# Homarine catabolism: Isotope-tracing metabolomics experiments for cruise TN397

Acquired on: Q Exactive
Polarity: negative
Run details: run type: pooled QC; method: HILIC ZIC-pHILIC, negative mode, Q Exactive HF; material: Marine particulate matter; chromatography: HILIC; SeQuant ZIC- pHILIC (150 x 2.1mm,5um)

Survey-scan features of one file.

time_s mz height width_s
201 160.0622 1.7e5 15
201 140.0458 1.6e5 5
201 138.0301 1.6e5 4
201 187.0621 1.5e5 39
201 152.0459 1.5e5 5
201 202.0732 1.4e5 5
201 108.0387 1.4e5 20
201 158.0465 1.4e5 25
201 127.0504 1.4e5 6
201 123.0191 1.3e5 4
201 117.0199 1.2e5 5
201 80.0243 1.1e5 5
201 95.0604 1.1e5 27
201 112.0394 1.0e5 9
201 139.0617 1.0e5 12
201 213.0738 1.0e5 14
201 93.0190 9.3e4 9
201 126.0665 7.3e4 5
201 112.0143 7.0e4 24
201 178.0617 6.5e4 52
201 96.0193 5.3e4 8
202 61.0359 1.4e5 8
202 213.0893 1.2e5 34
202 134.0589 1.2e5 8
202 93.0448 9.8e4 32
202 182.0467 5.2e4 7
203 61.0272 1.0e5 10
203 157.0116 5.0e4 13
205 176.0825 7.8e4 25
205 255.0999 5.3e4 7
205 123.9761 5.0e4 24
205 248.7661 4.9e4 6
205 172.0704 4.8e4 8
206 116.9335 4.4e4 5
207 187.0734 7.7e4 41
207 146.0546 7.0e4 63
207 179.0571 5.6e4 5
207 176.0937 5.0e4 8
207 114.0552 4.5e4 9
207 122.0350 4.3e5 13
207 161.0461 1.7e5 20
207 135.0555 1.5e5 37
207 196.0627 1.2e5 18
207 176.0572 8.1e4 7
207 237.0894 6.7e4 18
207 192.9131 6.5e4 9
207 218.1049 5.5e4 33
207 134.0545 4.4e4 13
208 119.0354 1.0e5 22
208 228.0889 8.3e4 48
208 134.8937 5.8e4 30
208 239.1130 5.1e4 92
208 289.0933 4.5e4 11
209 151.0506 5.5e4 6
209 132.0388 5.3e4 13
209 154.0615 4.5e4 7
209 221.1547 4.3e4 19
210 78.9178 5.8e4 18
212 135.9701 8.6e4 77
212 200.0575 6.5e4 32
212 147.0557 5.8e4 31
212 61.0102 4.8e4 23
212 135.0191 4.2e4 11
213 61.0366 7.4e4 15
213 227.2016 4.5e4 6
213 124.0588 4.4e4 8
214 114.9352 8.4e4 9
215 151.0506 7.5e4 5
215 147.0305 6.6e4 34
216 61.1154 2.7e5 15
216 160.9719 8.0e4 8
216 201.0890 6.1e4 41
216 151.0393 5.4e4 11
216 226.9635 4.7e4 17
216 164.0654 4.1e4 6
216 179.0935 4.0e4 10
217 110.9748 2.3e5 14
217 214.0809 9.8e4 16
217 248.7666 7.3e4 10
217 199.1701 6.8e4 65
218 122.0238 3.5e5 23
218 134.0715 3.0e5 66
218 69.0083 2.9e5 14
218 94.0400 1.5e5 8
218 61.9982 1.4e5 237
218 109.0509 1.3e5 19
218 156.0560 1.1e5 15
218 85.0396 1.0e5 25
218 149.0825 8.8e4 24
218 94.0036 8.5e4 11
218 155.0356 8.2e4 65
218 91.0390 7.0e4 35
218 99.0554 6.9e4 15
218 110.0713 6.3e4 21
218 189.0891 5.7e4 25
218 139.0617 5.0e4 5
218 176.0937 4.2e4 6
219 169.0514 8.5e4 18
219 61.0041 9.8e4 18
219 222.9700 6.3e4 18
219 116.9335 5.5e4 12
220 112.0506 8.2e4 12
220 107.0492 4.8e4 13
220 199.0619 4.1e4 8
221 82.9530 4.0e5 9
221 84.9501 1.7e5 8
221 217.1195 5.6e4 15
222 108.0444 4.6e4 10
222 97.0509 4.2e4 6
223 178.0265 7.7e4 25
224 114.0550 4.1e4 10
226 128.0344 6.0e4 8
227 203.0935 8.5e4 44
227 243.1000 5.8e4 18
227 158.0354 4.6e4 7
227 99.0441 4.0e4 16
229 103.0390 2.4e5 25
229 155.0013 8.6e4 14
229 87.0076 2.8e5 30
229 187.1085 8.2e4 36
230 91.0390 5.0e4 8
231 249.9704 2.0e5 328
231 197.0822 6.5e4 7
232 230.1048 5.3e4 15
232 109.9410 5.0e4 20
233 84.0080 2.1e5 328
233 76.0029 1.5e5 5
233 134.0464 1.5e5 20
233 117.0197 1.4e5 6
233 94.0036 1.1e5 7
233 61.0270 1.1e5 34
233 125.0711 9.1e4 10
233 139.0062 7.3e4 9
233 205.0723 6.6e4 28
233 96.0193 6.5e4 5
233 193.0729 5.1e4 13
233 179.0569 4.8e4 32
234 214.0802 8.6e4 17
234 248.7654 7.6e4 6
234 116.9335 5.8e4 7
235 87.0189 8.5e4 103
235 126.0300 5.1e4 9
235 211.9113 4.7e4 6
235 122.0545 4.4e4 8
236 226.9586 4.7e4 27
237 215.0927 1.0e5 6
237 128.0344 4.7e4 13
237 108.0447 4.5e4 13
237 115.0046 4.3e4 14
238 115.0391 3.0e5 37
238 176.0936 5.4e4 7
238 157.0116 4.9e4 16
238 139.9373 4.8e4 44
239 142.0402 9.1e4 16
239 119.0479 4.2e4 22
240 222.9699 4.0e4 12
240 257.9393 6.2e4 5
240 137.0712 4.8e4 5
240 111.0078 4.8e4 8
241 96.0193 5.3e4 17
242 213.0890 9.3e4 8
242 214.0795 7.2e4 7
242 126.0300 4.6e4 6
243 91.0390 5.3e4 13
244 243.1000 6.0e4 24
244 122.0543 5.9e4 15
244 108.0324 5.0e4 5
246 213.0739 1.1e5 11
246 61.0271 1.1e5 28
246 201.0890 5.5e4 8
246 164.0571 4.3e4 7
248 110.0713 4.6e4 33
248 113.0234 4.3e4 10
249 68.0243 8.8e4 22
249 473.2830 4.8e4 16
250 76.9869 4.0e5 7
250 111.0190 3.0e5 26
250 112.0506 9.8e4 16
250 214.0814 8.5e4 13
250 94.0036 7.5e4 21
250 115.0503 7.5e4 27
250 149.0825 6.9e4 19
250 151.0393 6.8e4 12
250 80.0243 6.7e4 10
250 228.0890 5.8e4 22
250 178.0617 5.7e4 17
250 116.0344 5.6e4 8
250 93.0192 5.3e4 17
250 129.0299 5.0e4 14
250 137.0541 4.8e4 12
250 116.9335 4.7e4 15
250 78.9178 4.6e4 32
250 164.0653 4.2e4 10
250 119.0605 1.9e5 10
250 207.0661 1.3e5 23
250 61.0362 1.1e5 28
250 158.0717 1.1e5 19
250 199.0736 8.3e4 8
250 203.0935 8.0e4 28
250 148.0702 7.9e4 7
250 147.0304 7.4e4 45
250 176.0573 7.3e4 15
250 110.0238 7.0e4 29
250 131.0435 5.6e4 33
250 189.0890 5.0e4 9
250 229.0846 4.7e4 8
250 187.0814 4.4e4 11
252 61.0431 5.3e4 8
252 96.0445 5.4e4 35
253 293.1765 6.7e4 14
253 112.9845 5.9e4 7
254 132.0195 5.5e4 15
256 129.0184 1.3e5 57
256 213.0893 1.1e5 16
256 174.0668 1.1e5 19
256 139.0505 9.9e4 40
256 239.1062 7.5e4 34
256 103.0291 5.7e4 20
256 200.0576 5.1e4 10
256 255.1001 4.6e4 11
257 93.0335 4.1e5 245
258 172.9574 1.5e5 36
258 179.0570 5.6e4 9
258 228.0889 5.6e4 14
258 238.1279 4.2e4 6
258 227.2017 4.2e4 7
259 100.0030 6.7e4 84
259 218.1047 5.8e4 15
260 76.0029 1.2e5 21
260 117.0197 1.1e5 15
260 213.0740 1.1e5 7
260 187.0735 7.3e4 22
260 83.0434 6.7e4 55
260 157.0116 5.7e4 7
260 193.0728 5.6e4 11
260 134.0545 4.9e4 7
260 248.7667 4.8e4 5
260 165.0407 4.4e4 7
261 256.2366 1.4e5 112
261 235.1214 9.2e4 45
261 143.0355 8.6e4 20
261 228.0700 5.2e4 7
261 249.0457 4.9e4 14
262 137.9397 3.2e5 229
262 214.0803 9.6e4 19
262 112.0394 8.4e4 4
262 170.9963 7.7e4 10
262 96.0444 7.6e4 4
262 211.0736 6.4e4 46
262 137.0712 6.3e4 29
262 311.1695 5.1e4 10
262 112.0143 5.0e4 8
262 191.0571 4.0e4 9
263 61.0175 3.5e5 9
263 128.0344 5.7e4 18
263 151.0507 5.4e4 7
264 213.0894 8.1e4 10
264 249.0984 5.9e4 34
264 61.1153 2.0e5 5
264 293.1764 5.6e4 9
265 189.0892 4.1e4 8
267 226.9548 4.7e4 5
268 154.0615 5.1e4 25
268 96.0193 4.7e4 5
269 316.7400 5.6e4 6
271 61.0272 1.1e5 12
271 214.0801 1.1e5 25
271 95.9750 7.4e4 28
271 222.9702 6.7e4 8
271 125.0711 6.1e4 15
272 122.0349 4.3e5 5
272 179.0570 6.3e4 47
272 116.9335 6.1e4 11
273 61.9981 1.2e5 17
274 146.9652 2.7e5 17
274 62.9842 3.0e5 14
274 61.9780 1.5e5 15
274 114.9353 9.0e4 64
275 62.9913 9.9e4 14
276 169.0514 9.1e4 8
276 87.0189 6.0e4 36
276 131.0435 5.4e4 5
277 211.9464 9.5e4 12
277 142.0403 7.4e4 12
278 273.0767 1.4e5 11
278 187.0734 6.8e4 15
278 226.9544 6.0e4 10
279 96.0444 7.7e4 11
279 210.9496 6.9e4 6
279 124.9831 5.3e4 7
280 62.0125 1.7e5 8
280 158.0466 1.4e5 34
280 213.0890 1.3e5 10
280 134.0590 1.0e5 12
280 61.0365 1.0e5 19
280 211.0737 8.1e4 8
280 155.0355 7.5e4 8
281 146.0545 7.1e4 53
281 110.0238 5.7e4 25
282 235.9537 8.4e4 20
284 61.0017 3.5e5 9
284 117.0911 7.0e4 40
284 293.1765 5.9e4 11
285 116.9335 6.6e4 15
285 115.0058 4.6e4 10
285 112.0142 4.3e4 5
286 249.0983 6.1e4 9
287 82.9599 6.4e4 48
287 91.0390 5.4e4 15
288 61.0369 8.1e4 5
288 221.1547 4.9e4 25
289 214.0805 8.3e4 29
290 72.0161 1.0e5 24
290 94.0036 8.9e4 17
290 149.0542 6.8e4 7
290 139.9374 5.7e4 8
290 103.0291 5.2e4 24
290 110.0714 5.1e4 8
290 99.0553 4.4e4 7
292 117.0196 1.0e5 12
292 134.0590 9.3e4 6
292 88.0030 7.1e4 34
292 227.1048 6.0e4 10
293 89.0134 2.5e5 31
293 96.0445 7.7e4 15
293 137.0541 5.8e4 6
293 129.0300 4.9e4 15
293 139.0617 4.6e4 8
293 158.0353 4.6e4 6
294 115.0292 9.7e4 13
294 117.0448 8.7e4 20
294 229.0846 5.2e4 10
294 293.1766 5.1e4 13
294 103.0391 5.0e4 8
294 158.0546 4.5e4 11
294 203.0935 8.4e4 16
294 191.0571 7.7e4 17
294 243.1000 7.5e4 6
294 83.0434 7.2e4 14
294 105.9825 6.1e4 11
294 159.0305 5.9e4 26
294 248.7669 5.8e4 12
294 178.0617 5.1e4 26
294 473.2837 4.9e4 17
294 112.0142 4.5e4 13
294 99.0441 4.1e4 9
294 112.9846 4.1e4 6
295 170.9964 7.7e4 17
295 112.0507 6.1e4 29
299 136.0589 6.0e4 32
299 66.0166 4.4e4 13
300 199.1701 6.1e4 28
300 205.0726 5.2e4 15
301 61.0272 1.2e5 26
301 146.0464 9.2e4 20
301 139.9374 5.1e4 9
302 108.0193 3.1e5 30
302 135.0555 1.8e5 25
302 113.0347 1.7e5 17
302 135.0304 1.6e5 20
302 213.0891 1.5e5 6
302 169.0515 9.1e4 27
302 115.0503 8.6e4 33
302 230.1048 7.4e4 16
302 112.0394 7.1e4 18
302 93.0195 6.9e4 32
302 137.0711 6.5e4 18
302 124.0589 6.1e4 10
302 61.0368 5.5e4 10
302 164.0572 5.3e4 17
302 176.0937 5.1e4 28
302 255.1002 4.9e4 17
302 229.0848 4.5e4 6
302 96.0193 4.4e4 8
303 61.0360 1.1e5 20
303 139.0617 5.1e4 10
303 77.9685 4.8e4 12
305 142.0403 1.1e5 23
305 143.0356 7.1e4 24
305 131.0435 5.9e4 16
305 132.0194 5.7e4 12
305 187.0983 4.9e4 10
305 128.0344 4.6e4 12
305 164.0711 3.9e5 22
305 266.0898 9.0e4 27
305 239.1401 8.1e4 23
305 91.0390 6.3e4 9
305 239.1129 4.3e4 19
306 68.0243 7.0e4 29
307 215.1048 5.6e4 6
307 83.0353 5.2e4 8
307 119.0479 4.4e4 15
307 151.0393 4.4e4 12
308 119.0605 2.0e5 46
308 213.0890 1.6e5 12
308 150.0302 8.4e4 13
308 228.0890 7.1e4 30
308 116.0344 6.2e4 14
308 154.9467 5.7e4 34
308 122.0238 5.4e4 6
